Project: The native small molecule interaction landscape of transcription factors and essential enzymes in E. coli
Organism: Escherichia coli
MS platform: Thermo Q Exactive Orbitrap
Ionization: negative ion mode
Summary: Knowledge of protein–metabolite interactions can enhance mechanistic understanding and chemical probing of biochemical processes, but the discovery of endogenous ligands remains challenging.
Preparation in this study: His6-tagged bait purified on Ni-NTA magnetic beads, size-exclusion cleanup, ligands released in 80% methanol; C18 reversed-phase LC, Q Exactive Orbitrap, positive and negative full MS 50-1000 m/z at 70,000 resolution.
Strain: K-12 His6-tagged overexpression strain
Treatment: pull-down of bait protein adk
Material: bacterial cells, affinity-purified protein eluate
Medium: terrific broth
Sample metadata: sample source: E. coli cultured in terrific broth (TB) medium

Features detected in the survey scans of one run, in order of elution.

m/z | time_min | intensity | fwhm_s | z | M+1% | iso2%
117.054 | 1.01 | 1.6e5 | 9 | - | - | -
140.107 | 1.05 | 1.4e5 | 8 | - | - | -
1028.638 | 1.16 | 1.7e5 | 9 | - | - | -
671.755 | 1.18 | 1.5e5 | 7 | - | - | -
208.920 | 1.18 | 1.3e5 | 12 | - | - | -
460.842 | 1.20 | 1.5e5 | 9 | - | - | -
135.065 | 1.20 | 1.3e5 | 34 | - | - | -
125.899 | 1.22 | 1.7e5 | 8 | - | - | -
429.846 | 1.22 | 1.5e5 | 11 | - | - | -
860.704 | 1.22 | 1.3e5 | 11 | - | - | -
189.942 | 1.22 | 1.1e5 | 18 | - | - | -
323.882 | 1.22 | 1.1e5 | 18 | - | - | -
482.829 | 1.24 | 1.3e5 | 6 | - | - | -
138.889 | 1.24 | 1.2e5 | 11 | - | - | -
330.880 | 1.24 | 1.1e5 | 19 | - | - | -
542.808 | 1.24 | 1.0e5 | 11 | - | - | -
132.866 | 1.24 | 9.9e4 | 11 | - | - | -
166.039 | 1.26 | 1.2e5 | 25 | - | - | -
305.919 | 1.26 | 9.7e4 | 11 | - | - | -
373.884 | 1.26 | 9.6e4 | 15 | - | - | -
191.957 | 1.26 | 8.8e4 | 13 | - | - | -
199.954 | 1.28 | 1.0e5 | 19 | - | - | -
489.852 | 1.28 | 8.9e4 | 7 | - | - | -
966.666 | 1.28 | 6.2e4 | 11 | - | - | -
253.927 | 1.30 | 9.0e4 | 13 | - | - | -
147.065 | 1.30 | 7.8e4 | 36 | - | - | -
145.086 | 1.34 | 6.8e4 | 80 | - | - | -
119.034 | 1.34 | 5.5e4 | 373 | - | - | -
163.014 | 1.34 | 4.2e4 | 14 | - | - | -
296.907 | 1.36 | 6.4e4 | 7 | - | - | -
350.839 | 1.38 | 5.9e4 | 23 | - | - | -
190.943 | 1.38 | 4.6e4 | 12 | - | - | -
192.959 | 1.38 | 3.8e4 | 46 | - | - | -
112.039 | 1.42 | 5.5e4 | 398 | - | - | -
116.070 | 1.42 | 5.0e4 | 59 | - | - | -
163.039 | 1.42 | 4.5e4 | 396 | - | - | -
149.023 | 1.44 | 3.7e4 | 311 | - | - | -
231.087 | 1.46 | 1.3e5 | 22 | - | - | -
284.867 | 1.46 | 1.2e5 | 33 | - | - | -
125.899 | 1.46 | 1.1e5 | 16 | - | - | -
